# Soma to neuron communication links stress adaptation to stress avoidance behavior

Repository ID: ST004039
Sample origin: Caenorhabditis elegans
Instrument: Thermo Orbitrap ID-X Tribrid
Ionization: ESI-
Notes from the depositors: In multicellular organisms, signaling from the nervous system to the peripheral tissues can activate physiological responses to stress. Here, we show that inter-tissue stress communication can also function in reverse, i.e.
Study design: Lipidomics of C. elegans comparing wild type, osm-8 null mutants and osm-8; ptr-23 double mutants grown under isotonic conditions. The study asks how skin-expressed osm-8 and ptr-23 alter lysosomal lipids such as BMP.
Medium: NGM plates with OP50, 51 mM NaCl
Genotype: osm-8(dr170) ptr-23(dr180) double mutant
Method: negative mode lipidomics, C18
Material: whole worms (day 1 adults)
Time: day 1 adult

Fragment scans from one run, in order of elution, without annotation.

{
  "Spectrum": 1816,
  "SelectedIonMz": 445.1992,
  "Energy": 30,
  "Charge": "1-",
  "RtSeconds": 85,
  "masses": [59.0140, 115.0225, 284.9761, 353.0385, 355.1748, 385.1800, 427.0542],
  "heights": [72, 16, 32, 24, 16, 15, 100]
}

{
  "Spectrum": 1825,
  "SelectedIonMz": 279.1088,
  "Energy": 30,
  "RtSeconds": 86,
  "masses": [93.0218, 95.9659, 160.9687],
  "heights": [86, 100, 92]
}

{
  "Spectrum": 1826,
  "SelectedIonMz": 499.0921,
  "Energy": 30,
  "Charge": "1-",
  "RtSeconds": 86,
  "masses": [59.0139, 68.9958, 112.8724, 112.9856, 159.1599, 388.0172, 471.5149],
  "heights": [14, 16, 7, 100, 8, 9, 7]
}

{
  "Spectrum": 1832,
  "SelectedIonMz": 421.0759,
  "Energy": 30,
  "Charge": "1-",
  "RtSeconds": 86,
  "masses": [59.0139, 95.1138, 97.0661, 99.9248, 121.0298, 308.8298, 367.0892],
  "heights": [92, 37, 43, 40, 83, 37, 100]
}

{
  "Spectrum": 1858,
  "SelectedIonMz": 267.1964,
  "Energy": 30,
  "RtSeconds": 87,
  "masses": [266.9615, 267.1449, 267.1973, 267.2341],
  "heights": [6, 12, 21, 100]
}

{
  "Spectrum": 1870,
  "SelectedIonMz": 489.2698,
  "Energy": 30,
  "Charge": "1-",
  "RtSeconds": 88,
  "masses": [53.5839, 59.0139, 138.6897, 283.1112, 489.2688],
  "heights": [28, 100, 31, 66, 46]
}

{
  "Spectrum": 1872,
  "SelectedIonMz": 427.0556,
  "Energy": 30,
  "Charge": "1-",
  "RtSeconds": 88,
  "masses": [59.0138, 203.8722, 367.0909, 427.0551],
  "heights": [27, 18, 77, 100]
}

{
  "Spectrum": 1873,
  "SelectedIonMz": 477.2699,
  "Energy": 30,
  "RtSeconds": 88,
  "masses": [59.0140, 61.9883, 113.0601, 155.0731, 473.9525],
  "heights": [100, 27, 37, 30, 37]
}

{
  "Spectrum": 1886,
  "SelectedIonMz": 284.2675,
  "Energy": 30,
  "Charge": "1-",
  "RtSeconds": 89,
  "masses": [59.0139, 121.0301, 209.1292, 284.2666],
  "heights": [9, 10, 9, 100]
}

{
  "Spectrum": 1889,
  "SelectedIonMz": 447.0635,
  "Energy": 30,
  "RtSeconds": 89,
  "masses": [59.0140, 61.9884, 225.0074, 429.0499],
  "heights": [54, 31, 100, 24]
}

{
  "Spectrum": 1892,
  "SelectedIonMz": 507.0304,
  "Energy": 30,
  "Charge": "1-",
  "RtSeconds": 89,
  "masses": [59.0137, 61.9885, 284.9742, 367.0899],
  "heights": [8, 6, 100, 5]
}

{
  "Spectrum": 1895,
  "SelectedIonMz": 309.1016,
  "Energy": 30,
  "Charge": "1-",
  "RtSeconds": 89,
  "masses": [57.0312, 76.8765, 150.9897, 219.0508, 233.2973, 291.0926, 291.1982],
  "heights": [42, 37, 92, 52, 40, 100, 58]
}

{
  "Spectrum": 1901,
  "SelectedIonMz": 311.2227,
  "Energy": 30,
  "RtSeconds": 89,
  "masses": [194.9538, 218.1825, 223.2070, 311.2248],
  "heights": [27, 27, 33, 100]
}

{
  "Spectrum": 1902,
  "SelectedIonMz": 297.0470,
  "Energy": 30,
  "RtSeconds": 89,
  "masses": [59.0138, 149.1141, 215.0917, 297.0483],
  "heights": [36, 23, 37, 100]
}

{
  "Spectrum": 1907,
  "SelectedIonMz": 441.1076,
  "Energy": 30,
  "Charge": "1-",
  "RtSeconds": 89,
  "masses": [59.0138, 357.0146, 363.1343, 425.0771],
  "heights": [66, 24, 20, 100]
}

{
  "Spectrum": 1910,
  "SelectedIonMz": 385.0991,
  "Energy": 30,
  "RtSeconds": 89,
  "masses": [59.0140, 93.1047, 102.9337, 113.0608, 293.0719, 367.0909],
  "heights": [85, 38, 36, 41, 42, 100]
}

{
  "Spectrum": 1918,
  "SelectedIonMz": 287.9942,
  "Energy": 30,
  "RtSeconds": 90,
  "masses": [59.0138, 70.6127, 76.2881, 156.6547, 171.7066, 227.9729],
  "heights": [100, 7, 7, 7, 6, 9]
}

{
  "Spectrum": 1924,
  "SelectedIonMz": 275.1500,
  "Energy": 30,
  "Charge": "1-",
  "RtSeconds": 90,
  "masses": [54.0451, 59.0139, 99.0455, 103.0677, 143.0712, 275.1483],
  "heights": [28, 100, 42, 28, 37, 64]
}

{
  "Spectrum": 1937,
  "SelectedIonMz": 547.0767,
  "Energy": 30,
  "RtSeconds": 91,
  "masses": [59.0139, 101.0639, 151.8689, 206.0928, 230.2459],
  "heights": [100, 21, 22, 22, 25]
}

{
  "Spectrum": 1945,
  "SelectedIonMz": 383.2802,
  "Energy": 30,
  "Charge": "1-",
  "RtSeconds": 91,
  "masses": [59.0139, 80.7792, 91.7276, 244.2687, 383.2774],
  "heights": [90, 59, 78, 84, 100]
}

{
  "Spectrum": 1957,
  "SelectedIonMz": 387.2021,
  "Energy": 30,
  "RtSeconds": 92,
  "masses": [59.0139, 62.2294, 72.3229, 79.5277, 91.5258, 99.6292, 242.6115, 337.7910, 387.2050],
  "heights": [100, 30, 33, 31, 30, 27, 32, 28, 88]
}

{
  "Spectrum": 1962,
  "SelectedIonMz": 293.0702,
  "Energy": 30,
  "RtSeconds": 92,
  "masses": [59.0139, 70.8913, 163.0038, 191.0716, 233.1038, 237.0782],
  "heights": [100, 26, 54, 54, 66, 34]
}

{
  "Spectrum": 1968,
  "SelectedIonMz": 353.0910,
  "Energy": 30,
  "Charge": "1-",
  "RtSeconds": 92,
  "masses": [56.9620, 59.0138, 129.9441, 293.0717],
  "heights": [10, 100, 11, 37]
}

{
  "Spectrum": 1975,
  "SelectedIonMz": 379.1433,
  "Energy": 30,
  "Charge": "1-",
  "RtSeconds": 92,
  "masses": [58.9091, 59.0139, 258.9673, 361.1347],
  "heights": [9, 28, 10, 100]
}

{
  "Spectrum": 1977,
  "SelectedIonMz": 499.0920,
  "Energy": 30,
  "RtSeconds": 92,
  "masses": [59.0138, 61.9884, 90.0431, 98.0774, 112.9855, 252.2383],
  "heights": [100, 50, 50, 47, 97, 44]
}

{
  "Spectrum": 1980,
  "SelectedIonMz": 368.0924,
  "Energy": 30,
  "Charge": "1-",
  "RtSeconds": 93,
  "masses": [61.9885, 64.1261, 81.6136, 98.6548, 103.1670, 368.0894],
  "heights": [10, 8, 7, 7, 8, 100]
}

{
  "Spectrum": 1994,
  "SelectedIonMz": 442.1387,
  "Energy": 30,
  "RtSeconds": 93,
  "masses": [59.0139, 61.9882, 68.1625, 75.4898, 140.3407, 426.0780],
  "heights": [30, 100, 13, 13, 12, 67]
}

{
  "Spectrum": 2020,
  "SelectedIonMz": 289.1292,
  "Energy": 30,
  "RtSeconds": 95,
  "masses": [59.0139, 289.1309],
  "heights": [100, 44]
}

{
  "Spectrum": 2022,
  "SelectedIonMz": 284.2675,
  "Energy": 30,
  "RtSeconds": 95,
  "masses": [59.0140, 92.7307, 111.2369, 284.2670],
  "heights": [12, 10, 11, 100]
}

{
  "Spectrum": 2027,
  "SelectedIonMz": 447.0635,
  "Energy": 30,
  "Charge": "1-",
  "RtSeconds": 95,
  "masses": [53.0940, 59.0139, 65.6411, 103.7202, 124.7853, 147.7466, 165.3549, 225.0073, 315.6123, 323.6152, 385.3143],
  "heights": [10, 35, 12, 10, 10, 10, 11, 100, 11, 11, 10]
}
